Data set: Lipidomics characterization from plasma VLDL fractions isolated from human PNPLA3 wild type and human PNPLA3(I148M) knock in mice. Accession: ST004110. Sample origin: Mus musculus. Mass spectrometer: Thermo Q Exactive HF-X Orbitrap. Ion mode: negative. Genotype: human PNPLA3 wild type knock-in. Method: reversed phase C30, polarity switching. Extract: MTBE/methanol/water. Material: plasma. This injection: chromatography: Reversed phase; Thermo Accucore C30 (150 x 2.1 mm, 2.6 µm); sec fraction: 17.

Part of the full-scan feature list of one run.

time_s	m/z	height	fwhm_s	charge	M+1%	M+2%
952	212.911	1.4e6	4	-	-	-
952	228.906	6.8e5	4	-	-	-
952	248.897	5.6e5	7	-	-	-
956	248.945	3.4e5	92	-	-	-
959	248.898	6.4e5	6	-	-	-
961	249.007	3.4e5	53	-	-	-
966	249.050	6.0e5	14	-	-	-
971	212.911	5.9e5	6	-	-	-
971	500.785	3.2e5	5	-	-	-
972	249.043	7.3e5	13	-	-	-
975	500.785	1.0e6	10	-	-	-
975	511.793	8.5e5	8	-	-	-
975	557.834	7.6e5	10	-	-	-
975	352.854	6.3e5	9	-	-	-
975	469.782	4.5e5	10	-	-	-
975	502.780	4.5e5	8	-	-	-
975	498.786	3.7e5	11	-	-	-
983	248.964	1.1e6	6	-	-	-
987	248.897	4.4e5	12	-	-	-
992	249.006	3.4e5	17	-	-	-
994	248.904	6.8e5	19	-	-	-
998	242.944	5.8e5	430	-	-	-
1011	248.941	3.6e5	160	-	-	-
1012	249.050	6.3e5	24	-	-	-
1015	248.898	6.4e5	13	-	-	-
1022	857.677	4.2e5	11	-	-	-
1024	235.926	4.6e6	6	-	-	-
1024	231.932	3.8e6	3	-	-	-
1024	346.873	7.7e5	3	-	-	-
1024	299.919	7.4e5	3	-	-	-
1024	348.870	6.1e5	3	-	-	-
1024	257.940	4.3e5	98	-	-	-
1024	225.897	4.2e5	4	-	-	-
1024	233.931	3.9e5	6	-	-	-
1024	232.931	3.9e5	3	-	-	-
1024	303.914	2.7e5	4	-	-	-
1025	248.901	8.4e5	41	-	-	-
1027	713.622	7.0e5	7	1	42	11
1028	781.610	3.7e5	7	1	57	-
1029	248.905	6.4e5	6	-	-	-
1034	831.661	2.6e5	9	1	34	-
1036	249.046	8.7e5	114	-	-	-
1036	249.002	2.7e5	17	-	-	-
1039	539.788	6.2e5	4	-	-	-
1041	500.785	5.3e5	4	-	-	-
1041	352.854	2.6e5	6	-	-	-
1042	557.834	4.4e5	6	-	-	-
1046	248.904	7.4e5	18	-	-	-
1052	248.949	2.5e5	20	-	-	-
1053	249.042	6.0e5	6	-	-	-
1054	212.911	9.0e5	4	-	-	-
1054	228.906	4.1e5	4	-	-	-
1055	248.962	3.6e6	348	-	-	-
1059	553.840	9.3e5	11	1	31	32
1059	465.787	3.2e5	11	-	-	-
1060	502.781	5.9e5	11	-	-	-
1060	469.782	5.4e5	11	-	-	-
1060	537.793	4.5e5	11	-	-	-
1060	348.860	3.8e5	11	-	-	-
1060	507.799	2.4e5	10	-	-	-
1061	467.448	2.6e5	118	-	-	-
1063	352.854	7.4e5	11	-	-	-
1063	498.787	4.7e5	5	-	-	-
1063	607.776	2.8e5	8	-	-	-
1064	539.788	2.0e6	4	1	23	-
1064	500.785	1.6e6	11	1	15	-
1064	557.834	1.1e6	11	-	-	-
1064	511.793	9.1e5	14	-	-	-
1064	496.791	4.5e5	11	-	-	-
1064	299.919	3.1e5	11	-	-	-
1065	248.897	5.5e5	23	-	-	-
1067	249.046	8.4e5	46	-	-	-
1072	310.931	2.7e5	141	-	-	-
1073	511.474	2.7e5	135	-	-	-
1075	249.002	3.0e5	42	-	-	-
1075	481.464	3.0e5	126	-	-	-
1075	248.949	2.6e5	33	-	-	-
1078	248.962	3.6e6	29	-	-	-
1078	1011.873	4.8e5	6	1	74	27
1079	248.904	7.0e5	7	-	-	-
1082	248.897	6.6e5	11	-	-	-
1095	248.901	8.7e5	23	-	-	-
1095	249.050	5.3e5	5	-	-	-
1095	249.006	3.6e5	15	-	-	-
1101	248.940	3.4e5	35	-	-	-
1109	1011.873	8.0e5	8	1	72	27
1113	249.002	2.6e5	5	-	-	-
1114	249.005	3.0e5	14	-	-	-
1119	248.962	4.5e6	25	-	-	-
1120	249.044	7.7e5	16	-	-	-
1121	248.906	3.6e5	4	-	-	-
1124	249.049	6.5e5	12	-	-	-
1124	539.506	3.3e5	102	-	-	-
1128	226.966	2.9e5	304	-	-	-
1132	495.479	2.9e5	109	-	-	-
1133	249.002	2.7e5	14	-	-	-
1136	249.042	6.8e5	10	-	-	-
1142	249.006	3.3e5	10	-	-	-
1142	248.945	2.4e5	9	-	-	-
1147	509.495	3.2e5	110	-	-	-
1154	249.046	7.8e5	11	-	-	-
1154	248.941	2.8e5	26	-	-	-
1155	249.002	2.7e5	11	-	-	-
1156	249.049	5.3e5	5	-	-	-
1157	248.900	8.5e5	4	-	-	-
1162	248.897	4.3e5	4	-	-	-
1168	248.949	2.7e5	14	-	-	-
1168	248.898	5.7e5	5	-	-	-
1174	248.904	6.3e5	9	-	-	-
1176	567.537	3.2e5	132	-	-	-
1179	249.002	3.0e5	15	-	-	-
1181	248.949	2.5e5	8	-	-	-
1182	523.510	3.0e5	98	-	-	-
1183	248.945	2.8e5	8	-	-	-
1186	248.939	2.4e5	5	-	-	-
1194	248.897	4.9e5	4	-	-	-
1197	248.904	7.5e5	32	-	-	-
1198	249.006	3.2e5	12	-	-	-
1199	537.526	3.3e5	104	-	-	-
1211	248.941	3.8e5	11	-	-	-
1211	249.002	3.2e5	11	-	-	-
1218	248.945	2.4e5	5	-	-	-
1219	248.898	7.0e5	18	-	-	-
1223	249.046	9.0e5	56	-	-	-
1228	249.049	6.5e5	8	-	-	-
1228	249.006	3.2e5	14	-	-	-
1232	249.043	8.3e5	9	-	-	-
1233	248.905	4.6e5	13	-	-	-
1234	551.542	3.2e5	103	-	-	-
1234	595.569	3.2e5	106	-	-	-
1236	248.897	6.3e5	7	-	-	-
1242	249.002	2.9e5	30	-	-	-
1246	248.941	3.2e5	31	-	-	-
1246	506.897	2.9e5	75	-	-	-
1248	565.557	3.1e5	86	-	-	-
1251	248.945	3.0e5	14	-	-	-
1252	353.955	2.6e5	7	-	-	-
1253	688.959	3.1e5	182	-	-	-
1253	249.049	8.0e5	12	-	-	-
1253	248.997	3.4e5	108	-	-	-
1254	550.880	2.7e5	40	-	-	-
1255	248.901	1.0e6	49	-	-	-
1255	502.904	3.5e5	37	-	-	-
1257	249.008	2.4e5	10	-	-	-
1262	249.003	3.4e5	27	-	-	-
1263	579.573	2.8e5	110	-	-	-
1269	249.045	9.5e5	42	-	-	-
1269	248.905	5.2e5	9	-	-	-
1272	249.050	4.5e5	4	-	-	-
1272	552.877	2.8e5	56	-	-	-
1273	267.068	3.3e5	10	-	-	-
1273	280.940	2.7e6	20	-	-	-
1273	583.530	1.6e6	309	-	-	-
1273	612.565	6.8e5	281	-	-	-
1275	249.964	1.2e6	13	1	20	-
1275	452.924	5.9e5	11	-	-	-
1275	331.973	3.8e5	12	-	-	-
1275	353.955	3.5e5	10	-	-	-
1275	299.098	3.3e5	22	-	-	-
1276	384.936	3.8e6	15	1	7	-
1276	520.911	2.8e6	14	1	10	5
1276	249.042	7.4e5	3	-	-	-
1276	584.533	7.3e5	309	-	-	-
1276	357.065	5.6e5	23	-	-	-
1276	306.919	3.4e5	11	-	-	-
1276	378.919	2.8e5	10	-	-	-
1277	293.176	6.1e5	281	-	-	-
1277	504.901	3.9e5	280	-	-	-
1277	253.145	2.9e5	53	-	-	-
1278	593.589	3.3e5	87	-	-	-
1287	249.005	3.7e5	39	-	-	-
1289	248.905	5.8e5	11	-	-	-
1292	294.982	3.5e5	314	-	-	-
1298	353.955	3.0e5	10	-	-	-
1302	248.940	2.9e5	11	-	-	-
1302	249.049	6.0e5	4	-	-	-
1302	521.915	2.5e5	13	-	-	-
1309	249.045	9.0e5	11	-	-	-
1309	248.906	4.3e5	7	-	-	-
1312	621.620	3.3e5	56	-	-	-
1313	470.939	2.4e5	216	-	-	-
1315	248.949	2.8e5	19	-	-	-
1316	248.997	3.3e5	68	-	-	-
1317	249.049	7.8e5	19	-	-	-
1323	248.904	8.0e5	26	-	-	-
1323	248.945	3.1e5	11	-	-	-
1324	625.578	3.5e5	102	-	-	-
1324	249.005	3.0e5	16	-	-	-
1325	518.916	3.3e5	130	-	-	-
1327	212.911	4.4e5	4	-	-	-
1327	228.905	2.4e5	4	-	-	-
1328	607.605	3.0e5	64	-	-	-
1333	427.972	4.9e5	88	-	-	-
1333	597.546	4.2e5	289	-	-	-
1333	249.042	7.2e5	5	-	-	-
1333	653.609	3.0e5	251	-	-	-
1333	538.861	2.8e5	93	-	-	-
1334	639.593	1.3e6	123	-	-	-
1334	668.628	5.7e5	101	-	-	-
1336	543.028	3.2e5	68	-	-	-
1336	249.007	2.8e5	4	-	-	-
1337	640.596	6.1e5	275	-	-	-
1340	696.659	4.7e5	82	-	-	-
1341	541.483	6.0e5	281	-	-	-
1344	248.941	3.6e5	32	-	-	-
1349	752.722	3.5e5	60	-	-	-
1355	611.562	1.4e6	302	-	-	-
1358	667.625	1.0e6	253	-	-	-
1360	751.719	6.1e5	226	-	-	-
1361	248.950	2.8e5	6	-	-	-
1362	426.968	4.7e6	89	-	-	-
1363	249.048	8.8e5	6	-	-	-
1363	770.962	3.1e5	31	-	-	-
1364	723.688	6.6e5	252	-	-	-
1365	226.979	9.2e5	726	-	-	-
1366	745.612	2.5e6	214	1	47	15
1366	383.080	1.3e6	25	1	17	-
1366	275.100	1.1e6	172	1	12	-
1366	306.106	9.0e5	67	-	-	-
1366	249.043	8.9e5	21	-	-	-
1366	247.105	7.1e5	120	-	-	-
1366	725.643	6.2e5	205	-	-	-
1366	707.694	4.4e5	8	1	50	-
1366	439.416	4.0e5	72	1	36	-
1366	481.464	3.9e5	68	1	42	-
1366	509.495	3.9e5	9	-	-	-
1366	679.663	3.8e5	12	1	57	-
1366	495.479	3.8e5	13	1	32	-
1366	677.683	3.4e5	8	1	59	-
1366	651.632	3.4e5	9	1	64	-
1366	411.385	3.0e5	13	-	-	-
1366	551.542	3.0e5	11	1	43	-
1366	691.699	2.9e5	9	1	57	-
1366	483.443	2.8e5	160	1	29	-
1366	224.942	2.5e5	6	-	-	-
1366	229.094	1.8e6	256	1	10	-
1366	371.119	8.0e5	10	1	13	-
1366	263.985	6.6e5	8	-	-	-
1366	331.973	5.3e5	8	-	-	-
1366	649.652	3.8e5	17	-	-	-
1366	343.124	3.7e5	11	-	-	-
1366	467.448	3.5e5	35	2	66	-
1366	317.082	3.4e5	20	-	-	-
1366	623.600	3.4e5	8	1	45	-
1366	272.051	3.2e5	10	-	-	-
1366	442.895	3.2e5	8	-	-	-
1366	1027.868	3.0e5	22	1	70	-
1366	537.526	2.9e5	13	-	-	-
1366	212.988	2.6e5	8	-	-	-
1366	237.076	2.5e5	19	-	-	-
1366	539.506	2.5e5	10	-	-	-
1367	248.962	3.1e7	7	1	5	1
1367	357.103	2.7e7	10	1	12	2
1367	315.093	6.3e6	10	1	9	-
1367	243.110	4.2e6	230	1	10	-
1367	279.087	2.7e6	12	1	10	31
1367	286.066	2.7e6	9	1	9	-
1367	312.043	2.3e6	11	1	8	-
1367	343.088	2.0e6	7	1	11	-
1367	316.948	1.9e6	6	-	-	-
1367	289.116	1.9e6	232	1	11	-
1367	729.617	1.8e6	187	1	55	12
1367	265.071	1.4e6	9	1	11	34
1367	251.092	6.1e5	10	-	-	-
1367	306.919	5.2e5	6	-	-	-
1367	453.432	5.2e5	9	1	28	-
1367	353.955	4.9e5	6	-	-	-
1367	372.114	4.8e5	8	-	-	-
1367	663.668	4.5e5	9	1	49	-
1367	635.636	4.4e5	13	1	43	-
1367	238.932	3.4e5	7	-	-	-
1367	567.537	3.2e5	11	-	-	-
1367	244.055	3.0e5	9	-	-	-
1367	425.401	2.9e5	19	-	-	-
1367	443.152	2.9e5	5	-	-	-
1367	369.103	2.9e5	6	-	-	-
1367	287.099	2.7e5	17	-	-	-
1367	355.088	2.7e5	10	-	-	-
1367	735.583	2.6e5	21	1	56	36
1367	346.998	2.6e5	6	-	-	-
1367	385.939	2.6e5	14	-	-	-
1367	294.951	2.4e5	8	-	-	-
1367	510.882	2.4e5	6	-	-	-
1368	452.924	7.7e5	8	-	-	-
1368	588.899	4.0e5	8	-	-	-
1368	374.907	3.3e5	7	-	-	-
1368	378.919	2.6e5	6	-	-	-
1369	248.900	9.2e5	89	-	-	-
1369	511.474	3.2e5	10	-	-	-
1370	403.093	3.9e5	93	-	-	-
1370	701.585	2.7e5	94	-	-	-
1374	249.005	3.2e5	15	-	-	-
1375	516.919	2.9e5	71	-	-	-
1376	543.028	3.4e5	147	-	-	-
1377	426.968	4.8e6	148	-	-	-
1378	695.656	9.1e5	149	-	-	-
1378	513.452	5.5e5	150	-	-	-
1378	569.515	4.9e5	152	-	-	-
1379	779.750	3.9e5	151	-	-	-
1379	209.154	2.4e5	151	-	-	-
1380	428.964	2.8e5	24	-	-	-
1388	248.898	7.1e5	10	-	-	-
1390	249.006	3.4e5	18	-	-	-
1394	249.049	6.8e5	25	-	-	-
1406	726.646	2.8e5	112	-	-	-
1409	248.942	3.3e5	18	-	-	-
1412	248.905	6.1e5	18	-	-	-
1413	249.002	2.8e5	16	-	-	-
1419	249.006	3.9e5	10	-	-	-
1430	249.042	7.0e5	69	-	-	-
1430	249.002	3.2e5	19	-	-	-
1430	681.640	2.7e5	22	-	-	-
1437	724.691	4.0e5	227	-	-	-
1438	248.941	3.3e5	12	-	-	-
1440	813.599	3.2e5	149	-	-	-
1446	556.502	8.1e5	150	-	-	-
1446	514.455	2.4e5	82	-	-	-
1448	248.997	3.1e5	102	-	-	-
1450	542.486	2.8e5	132	-	-	-
1452	468.942	2.5e5	42	-	-	-
1456	248.944	3.5e5	19	-	-	-
1457	249.004	3.6e5	24	-	-	-
1462	713.622	2.5e5	8	1	35	-
1462	248.949	2.5e5	8	-	-	-
1462	499.436	1.5e6	254	-	-	-
1463	248.898	7.6e5	31	-	-	-
1468	249.046	9.5e5	108	-	-	-
1470	248.905	6.4e5	23	-	-	-
1470	835.813	3.2e5	58	-	-	-
1471	863.844	2.5e5	92	-	-	-
1473	527.467	2.2e6	282	-	-	-
1473	555.499	1.9e6	310	-	-	-
1475	427.972	5.9e5	147	-	-	-
1476	248.942	3.2e5	26	-	-	-
1482	457.389	3.5e5	150	-	-	-
1484	249.049	7.5e5	58	-	-	-
1487	249.006	3.3e5	10	-	-	-
1491	248.949	2.4e5	15	-	-	-
1494	249.045	9.5e5	30	-	-	-
1494	230.986	3.9e5	152	-	-	-
1494	249.002	3.2e5	8	-	-	-
1495	807.781	3.1e5	150	-	-	-
1496	248.941	3.2e5	8	-	-	-
1500	249.005	4.1e5	20	-	-	-
1500	248.945	3.7e5	9	-	-	-
1502	485.421	5.0e5	233	-	-	-
1503	222.969	3.1e5	397	-	-	-
1503	248.901	9.4e5	128	-	-	-
1503	249.041	5.2e5	10	-	-	-
1504	500.440	5.8e5	226	-	-	-
1504	797.604	2.7e5	59	-	-	-
1505	471.405	2.9e5	168	-	-	-
1506	248.950	2.4e5	8	-	-	-
1510	248.938	2.5e5	14	-	-	-
1514	248.905	6.4e5	38	-	-	-
1514	248.950	2.8e5	9	-	-	-
1515	528.470	9.0e5	258	-	-	-
1515	249.006	2.5e5	10	-	-	-
1517	229.044	8.0e6	160	1	8	1
1518	251.092	5.9e5	7	-	-	-
1518	201.099	4.2e5	18	-	-	-
1518	287.099	3.6e5	12	-	-	-
1518	343.124	3.6e5	17	-	-	-
1519	299.098	6.7e5	7	-	-	-
1519	231.110	3.8e5	7	-	-	-
1520	329.109	1.0e7	8	1	12	2
1520	215.115	4.9e6	8	1	10	-
1520	261.121	3.2e6	8	1	10	-
1520	367.135	5.9e5	10	1	15	-
1520	656.887	3.2e5	7	-	-	-
1521	452.924	9.6e5	7	-	-	-
1521	588.899	5.9e5	6	-	-	-
1521	313.163	5.1e5	6	-	-	-
1521	386.130	3.9e5	9	-	-	-
1521	375.164	3.3e5	7	-	-	-
1521	299.148	2.6e5	8	-	-	-
1521	724.875	2.5e5	5	-	-	-
1522	316.948	2.6e6	7	1	6	-
1522	427.157	1.0e6	7	1	18	-
1522	389.180	6.5e5	6	-	-	-
1522	359.169	5.1e5	5	-	-	-
1522	415.157	3.7e5	6	-	-	-
1522	443.152	3.4e5	7	-	-	-
1522	264.935	2.6e5	5	-	-	-
1522	371.169	2.6e5	5	-	-	-
1523	343.174	8.7e5	6	-	-	-
1523	457.168	8.5e5	7	1	15	-
1523	294.954	5.9e5	7	1	14	15
1523	362.942	4.8e5	6	-	-	-
1523	227.029	4.6e5	8	-	-	-
1523	378.919	3.7e5	6	-	-	-
1523	299.919	3.6e5	17	-	-	-
1523	371.902	2.6e5	8	-	-	-
1524	226.966	1.1e6	8	1	16	15
1524	242.944	8.9e5	8	-	-	-
1524	310.932	5.0e5	7	-	-	-
1524	362.876	4.1e5	9	1	31	-
1525	254.991	5.4e5	7	-	-	-
1526	249.043	4.1e5	6	-	-	-
1527	257.940	4.5e5	12	-	-	-
